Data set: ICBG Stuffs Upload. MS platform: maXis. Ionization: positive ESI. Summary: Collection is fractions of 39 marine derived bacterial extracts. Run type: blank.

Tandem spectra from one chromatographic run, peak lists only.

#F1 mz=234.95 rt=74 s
78.64 52
129.24 57
133.98 72
134.48 54
198.91 59
198.93 100
200.96 60
201.46 56
216.94 74
234.96 72

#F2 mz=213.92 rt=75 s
90.37 28
97.96 37
98.46 29
133.98 100
134.48 33
134.94 44
142.98 55
143.99 37
155.93 36
164.47 29

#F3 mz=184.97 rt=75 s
60.49 23
106.96 31
114.79 20
116.48 21
124.98 41
133.98 73
138.96 20
142.98 100
144.98 22
152.95 29

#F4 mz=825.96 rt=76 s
245.90 14
263.90 13
265.90 13
335.91 14
355.91 13
411.92 13
693.89 16
693.97 17
825.97 100
826.09 19

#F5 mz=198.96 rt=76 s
50.63 27
122.95 40
124.44 28
134.94 26
138.95 77
150.95 28
156.96 100
158.97 32
170.96 24
174.97 69

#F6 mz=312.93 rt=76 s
116.97 31
204.93 30
232.95 32
233.90 30
258.90 72
270.41 38
276.91 81
294.92 100
295.91 46
308.91 36

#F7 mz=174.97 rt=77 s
48.00 38
116.93 47
120.95 54
133.99 36
138.96 73
142.99 64
156.96 66
157.96 37
170.96 47
174.98 100

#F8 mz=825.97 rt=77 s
191.95 17
248.90 18
266.97 17
320.93 18
405.92 21
554.83 18
568.75 19
680.73 17
693.93 23
825.97 100

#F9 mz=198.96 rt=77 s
58.43 30
115.05 27
120.95 42
122.96 46
138.96 82
140.96 36
150.11 31
156.97 57
158.97 47
174.97 100

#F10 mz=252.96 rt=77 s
138.99 22
167.92 22
179.97 25
198.93 86
211.95 23
216.94 81
234.95 100
235.96 33
236.94 23
252.95 27

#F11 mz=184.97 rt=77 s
98.41 26
106.97 25
115.97 32
124.97 26
133.98 100
134.99 25
135.47 33
142.99 66
143.49 29
156.97 36

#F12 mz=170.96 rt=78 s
59.86 48
79.83 34
97.96 46
107.46 44
115.97 34
116.93 83
117.94 45
134.95 35
146.45 43
170.97 100

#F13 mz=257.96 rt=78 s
47.51 45
125.48 52
133.98 100
134.94 73
136.82 55
142.98 65
196.03 52
198.93 54
234.94 45
238.95 57

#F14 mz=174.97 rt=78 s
69.51 22
106.96 25
122.95 33
133.98 31
138.95 31
140.96 47
142.98 37
153.97 22
156.96 48
174.98 100

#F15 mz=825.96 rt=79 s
102.97 27
198.00 27
227.16 32
247.93 30
263.90 37
337.77 33
559.92 43
693.92 38
693.97 45
825.97 100

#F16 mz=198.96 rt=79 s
106.53 38
120.94 62
120.96 64
122.95 58
138.96 67
140.97 41
156.96 72
174.98 100
176.97 50
192.97 38

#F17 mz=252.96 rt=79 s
180.92 69
198.93 100
199.92 40
200.92 42
208.93 37
216.94 86
217.95 39
234.95 100
235.95 56
252.95 43

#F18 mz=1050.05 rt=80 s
126.67 21
129.05 100
129.07 17
131.16 20
746.11 28
789.99 21
922.03 17
944.00 37
1004.40 22
1007.95 17

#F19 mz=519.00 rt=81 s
59.12 66
95.02 81
218.48 94
234.95 67
250.91 75
312.47 72
321.94 92
433.94 83
453.96 99
454.92 100

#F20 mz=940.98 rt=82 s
137.52 50
386.49 50
424.97 50
442.47 52
480.48 100
498.49 55
507.50 47
740.66 47
902.03 81
922.99 51

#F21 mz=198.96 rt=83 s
63.35 32
122.95 41
138.96 37
140.96 43
156.96 100
158.97 54
164.34 26
174.98 39
176.98 82
191.94 35

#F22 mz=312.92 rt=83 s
117.08 37
145.48 29
218.90 32
230.93 28
245.80 29
258.90 38
271.42 30
276.91 100
278.89 67
294.92 58

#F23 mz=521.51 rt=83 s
168.98 79
203.46 94
247.95 78
273.48 100
292.47 87
312.46 89
323.89 89
342.92 84
378.86 79
437.23 97

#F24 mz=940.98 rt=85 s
319.46 46
339.49 45
348.48 62
395.48 58
396.57 46
433.04 46
451.49 48
480.99 59
497.46 46
902.01 100

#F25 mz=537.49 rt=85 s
165.06 58
190.50 59
292.47 66
312.45 100
326.14 56
381.34 52
421.84 59
433.92 54
454.96 56
507.50 54

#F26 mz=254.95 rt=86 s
101.57 25
159.09 24
167.40 23
198.92 46
200.92 37
204.62 26
208.93 32
216.94 100
234.95 98
236.94 39

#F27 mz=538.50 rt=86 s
95.01 54
150.97 54
320.58 66
330.48 58
339.48 100
339.99 56
386.49 62
410.84 75
424.37 62
455.94 57

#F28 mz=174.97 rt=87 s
115.11 46
118.11 40
120.95 86
122.95 56
124.98 43
135.47 46
137.98 43
138.95 100
156.96 78
174.97 80

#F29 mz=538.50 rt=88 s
141.13 71
321.45 60
332.89 67
339.99 62
348.50 69
385.46 61
402.80 61
410.87 72
446.87 100
451.50 99

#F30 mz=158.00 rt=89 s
84.78 24
105.07 25
115.97 40
116.93 29
124.97 35
133.98 100
134.47 36
134.94 52
138.96 37
142.99 87

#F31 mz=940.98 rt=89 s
442.49 71
451.97 58
480.99 71
507.49 61
545.95 54
666.86 61
678.25 82
740.12 92
841.67 68
901.99 100

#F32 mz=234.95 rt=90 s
63.05 43
99.36 43
138.97 43
152.96 41
176.54 43
180.92 76
198.93 100
199.92 49
208.92 40
234.95 90

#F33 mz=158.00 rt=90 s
82.16 51
97.96 51
101.47 65
106.96 57
115.97 62
124.97 59
133.98 100
135.47 55
142.96 60
142.98 82

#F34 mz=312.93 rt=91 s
179.99 35
217.05 27
243.40 31
258.90 100
276.91 71
278.91 36
294.92 97
297.87 27
299.91 36
312.93 50

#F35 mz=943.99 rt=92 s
72.11 26
349.48 23
424.99 30
448.70 28
499.00 25
507.49 25
687.71 23
837.70 24
903.04 23
944.00 100

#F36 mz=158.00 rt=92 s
100.14 54
106.97 65
116.93 100
124.98 46
133.93 66
134.49 49
142.98 64
143.48 60
143.98 53
152.96 52

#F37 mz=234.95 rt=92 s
93.81 33
146.07 35
156.97 35
186.93 45
195.21 34
198.93 59
202.96 33
216.46 31
218.93 34
234.95 100

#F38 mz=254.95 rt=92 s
101.83 21
198.93 36
198.93 40
199.92 27
200.92 59
216.94 32
234.95 100
235.95 26
236.95 29
252.98 27

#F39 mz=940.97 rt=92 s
157.25 82
170.55 100
328.50 74
433.94 75
498.56 74
507.49 75
508.49 97
512.28 79
697.69 93
797.62 77

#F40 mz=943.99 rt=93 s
312.49 27
331.18 22
349.85 26
395.49 17
442.49 20
489.48 22
706.22 18
773.79 18
941.02 18
944.01 100

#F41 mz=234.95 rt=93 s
134.94 50
142.98 50
178.92 69
182.92 58
183.90 70
198.93 72
204.42 60
204.94 50
222.24 62
234.95 100

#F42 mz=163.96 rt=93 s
97.96 51
107.96 57
115.97 60
118.06 48
124.97 58
125.97 54
126.98 72
133.98 100
136.94 62
142.99 50

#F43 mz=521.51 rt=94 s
150.97 61
235.48 61
320.48 63
320.93 58
321.47 60
321.94 81
369.01 65
395.49 100
404.48 60
460.76 58

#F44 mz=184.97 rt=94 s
96.48 31
115.97 28
120.97 32
124.97 100
125.77 34
131.98 33
133.98 70
134.48 39
142.94 40
174.99 95

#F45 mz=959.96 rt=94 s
224.41 47
292.47 36
395.49 34
460.56 37
480.52 38
682.44 37
716.66 40
769.99 35
902.03 34
957.99 100

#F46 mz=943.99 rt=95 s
150.97 31
339.48 31
424.48 26
442.46 23
453.49 37
508.01 23
857.24 28
902.00 30
944.01 100
944.18 24

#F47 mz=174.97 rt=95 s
106.97 32
120.96 62
130.44 34
133.98 34
134.94 41
138.95 83
142.99 61
156.97 72
159.97 37
174.98 100

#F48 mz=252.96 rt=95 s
127.95 29
156.97 36
198.93 90
213.44 29
216.94 63
218.94 44
234.95 100
235.95 38
236.95 35
252.95 38

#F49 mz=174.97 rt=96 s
106.96 27
120.95 35
124.97 46
133.98 41
134.94 40
138.95 80
139.95 35
156.96 87
158.97 26
174.97 100

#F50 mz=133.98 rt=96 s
66.44 34
88.95 37
115.97 37
116.47 14
116.94 59
124.65 16
124.97 39
127.54 10
133.98 100

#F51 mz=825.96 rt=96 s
97.56 47
223.14 36
230.68 39
247.89 35
300.10 35
317.93 36
363.14 35
627.68 71
693.96 41
825.97 100

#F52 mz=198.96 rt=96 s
120.92 25
120.94 26
138.95 47
141.96 30
156.96 78
157.97 34
161.96 30
174.97 100
175.97 29
176.98 27

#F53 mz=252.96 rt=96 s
143.23 15
193.45 16
198.93 50
208.93 23
216.94 29
218.94 15
230.92 20
234.95 100
235.95 19
236.94 18

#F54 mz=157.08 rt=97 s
88.96 37
107.46 35
115.97 68
133.98 100
134.97 38
136.85 38
138.95 34
142.96 39
142.99 58
143.98 34

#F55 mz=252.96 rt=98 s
131.00 14
182.69 16
185.94 14
198.93 40
199.92 22
216.94 34
218.93 20
234.95 100
235.95 20
252.95 40

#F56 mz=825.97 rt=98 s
319.92 18
326.10 18
335.39 20
337.91 19
339.45 18
358.88 17
414.84 17
693.95 39
736.48 19
825.98 100

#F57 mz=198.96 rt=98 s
93.17 44
122.95 78
134.94 40
138.95 81
156.97 100
157.96 62
174.97 84
175.97 46
176.98 65
194.99 64

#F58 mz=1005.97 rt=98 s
527.93 42
531.53 37
549.41 38
606.03 49
623.95 36
768.71 38
790.01 42
904.04 42
943.97 86
1005.96 100

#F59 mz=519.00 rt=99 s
273.75 58
283.47 63
299.91 62
320.93 69
324.43 57
348.48 100
356.80 57
358.98 57
391.36 57
432.93 60

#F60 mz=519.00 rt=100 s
244.39 36
248.92 39
292.98 41
330.46 35
387.77 33
395.49 100
395.84 37
395.99 33
413.95 35
425.30 39
